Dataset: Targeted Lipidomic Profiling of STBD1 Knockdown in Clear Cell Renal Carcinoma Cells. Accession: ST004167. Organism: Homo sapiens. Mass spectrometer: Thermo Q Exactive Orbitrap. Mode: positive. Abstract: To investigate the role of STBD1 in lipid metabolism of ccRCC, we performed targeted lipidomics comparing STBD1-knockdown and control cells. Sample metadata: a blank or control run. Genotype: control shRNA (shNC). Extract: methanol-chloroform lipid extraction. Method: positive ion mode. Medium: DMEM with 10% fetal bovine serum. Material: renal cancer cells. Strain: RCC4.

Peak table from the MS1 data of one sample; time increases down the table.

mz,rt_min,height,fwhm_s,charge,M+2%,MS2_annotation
962.9104,16.87,1.3e6,6,1,26,C61H120NO6+
920.8636,16.87,1.2e6,9,1,-,
817.9212,16.87,1.1e6,6,-,-,
936.8937,16.87,1.0e6,9,1,18,
948.8941,16.87,1.0e6,6,1,-,
922.8780,16.87,9.5e5,9,1,-,
894.8438,16.87,8.5e5,16,1,-,
899.7459,16.87,7.4e5,6,1,-,
934.8794,16.87,6.9e5,9,1,-,
603.5345,16.87,6.1e5,6,1,-,C39H71O4+
988.9271,16.87,5.3e5,6,1,-,
908.8583,16.87,5.3e5,9,1,-,
946.8787,16.87,5.2e5,6,1,-,
913.8409,16.87,5.1e5,8,-,-,
956.8637,16.89,6.0e5,10,1,-,
563.5399,16.97,3.9e6,5,1,13,
892.8326,16.97,2.9e6,6,1,-,TG 53:1; C56H106O6 [M+NH4]+
862.8224,16.97,2.5e6,6,1,22,
866.8167,16.97,1.5e6,8,1,19,
918.8480,16.97,1.4e6,6,1,-,TG 55:2; C58H108O6 [M+NH4]+
867.7772,16.97,1.3e6,6,1,19,
589.5555,16.97,8.7e5,6,1,-,
897.7879,16.97,7.2e5,6,1,28,
537.5242,17.00,4.6e6,6,1,7,
836.8067,17.00,4.5e6,6,1,19,
841.7618,17.00,2.7e6,6,1,18,
810.7911,17.00,2.6e6,6,1,-,TG O-48:0; C51H100O5 [M+NH4]+
815.7462,17.00,2.0e6,6,1,-,
819.7802,17.00,5.7e5,6,1,-,C53H102O5 [M+H]+
932.8642,17.08,7.0e6,6,1,28,TG 56:2; C59H110O6 [M+NH4]+
958.8797,17.08,1.9e6,6,1,32,TG 58:3; C61H112O6 [M+NH4]+
937.8193,17.08,1.7e6,6,1,20,
963.8353,17.08,4.6e5,6,1,-,
880.8331,17.10,2.6e7,6,1,20,TG 52:0; C55H106O6 [M+NH4]+
906.8486,17.10,1.7e7,6,1,23,TG 54:1; C57H108O6 [M+NH4]+
885.7880,17.10,5.0e6,6,1,20,
911.8036,17.10,3.4e6,6,1,20,
579.5348,17.10,2.5e6,6,1,8,C37H71O4+
607.5663,17.10,1.0e6,6,1,-,
605.5506,17.10,9.2e5,6,1,-,C39H73O4+
964.9259,17.10,8.1e5,6,1,-,
940.8693,17.10,7.2e5,6,1,17,C61H110O5 [M+NH4]+
922.8790,17.10,7.1e5,6,1,-,
950.9099,17.10,6.6e5,6,1,-,
990.9419,17.10,5.2e5,6,1,22,
984.8954,17.10,5.0e5,6,1,-,TG 60:4; C63H114O6 [M+NH4]+
850.8221,17.10,4.6e5,6,-,-,C54H104O5 [M+NH4]+
369.3515,17.13,1.1e6,6,1,-,
920.8641,17.18,7.1e5,6,1,-,TG 55:1; C58H110O6 [M+NH4]+
946.8797,17.18,5.8e5,6,1,-,TG 57:2; C60H112O6 [M+NH4]+
864.8384,17.21,6.6e6,6,1,22,
591.5713,17.21,4.7e6,6,1,10,
869.7934,17.21,3.4e6,6,1,-,
890.8539,17.21,1.2e6,6,1,34,
847.8120,17.21,8.0e5,5,-,-,C55H107O5+
563.5402,17.21,5.9e5,6,1,-,
577.5195,17.21,5.7e5,8,1,-,C37H69O4+
894.8479,17.21,5.6e5,8,1,-,TG 53:0; C56H108O6 [M+NH4]+
895.8088,17.21,4.7e5,6,1,18,
565.5557,17.24,6.2e6,5,1,9,
838.8227,17.24,3.5e6,6,1,18,
843.7779,17.24,2.4e6,5,1,-,
537.5243,17.24,1.1e6,5,1,-,
821.7960,17.24,7.2e5,6,-,-,C53H105O5+
934.8803,17.29,5.3e6,6,1,23,
960.8959,17.29,4.3e6,6,1,27,TG 58:2; C61H114O6 [M+NH4]+
986.9113,17.29,1.6e6,6,1,31,TG 60:3; C63H116O6 [M+NH4]+
939.8354,17.29,1.0e6,6,1,-,
965.8512,17.29,8.2e5,6,1,24,
908.8648,17.32,5.0e6,7,1,19,TG 54:0; C57H110O6 [M+NH4]+
913.8200,17.32,9.8e5,7,1,-,
974.9119,17.38,5.3e5,7,1,-,TG 59:2; C62H116O6 [M+NH4]+
866.8542,17.43,2.1e6,5,1,-,
593.5872,17.43,2.0e6,5,1,-,
565.5559,17.43,1.1e6,6,1,10,
892.8699,17.43,1.1e6,6,1,25,
871.8094,17.43,1.1e6,6,1,-,
619.6029,17.43,6.3e5,5,1,-,
897.8252,17.43,4.8e5,6,1,-,
1014.9429,17.45,1.2e6,6,1,34,TG 62:3; C65H120O6 [M+NH4]+
962.9117,17.48,4.5e6,6,1,24,TG 58:1; C61H116O6 [M+NH4]+
988.9273,17.48,3.5e6,6,1,27,TG 60:2; C63H118O6 [M+NH4]+
967.8668,17.48,7.3e5,6,1,-,
993.8826,17.48,6.1e5,6,1,-,
936.8961,17.51,2.6e6,6,1,-,
920.9014,17.59,5.7e5,5,-,-,
1016.9588,17.64,1.3e6,7,1,30,TG 62:2; C65H122O6 [M+NH4]+
990.9431,17.67,2.7e6,6,1,25,TG 60:1; C63H120O6 [M+NH4]+
964.9274,17.67,2.2e6,6,1,24,TG 58:0; C61H118O6 [M+NH4]+
992.9585,17.83,1.2e6,7,1,-,
1018.9743,17.83,7.8e5,5,1,30,TG 62:1; C65H124O6 [M+NH4]+
369.3516,17.83,5.0e5,7,1,-,
369.3518,18.06,6.2e5,7,1,-,
294.9518,20.33,5.9e5,18,-,-,
453.2290,20.36,2.2e6,19,1,1,
352.1083,20.36,1.1e6,21,1,-,
439.2133,20.38,1.3e6,19,1,1,
789.8035,20.52,9.8e6,5,1,15,
395.4053,20.52,3.6e6,5,2,-,
863.8767,20.52,1.9e6,5,1,16,
811.7853,20.52,1.6e6,6,1,14,
432.4420,20.52,1.6e6,5,2,-,
850.7175,20.52,6.6e5,5,1,54,
803.7825,20.52,6.1e5,5,1,-,
885.8585,20.52,5.3e5,5,1,-,
736.7768,20.54,2.0e6,5,1,11,
226.9514,20.54,9.7e5,13,1,-,
537.5218,20.54,6.9e5,6,1,-,
362.9263,20.54,5.6e5,15,1,-,
430.9141,20.57,7.0e5,15,1,-,
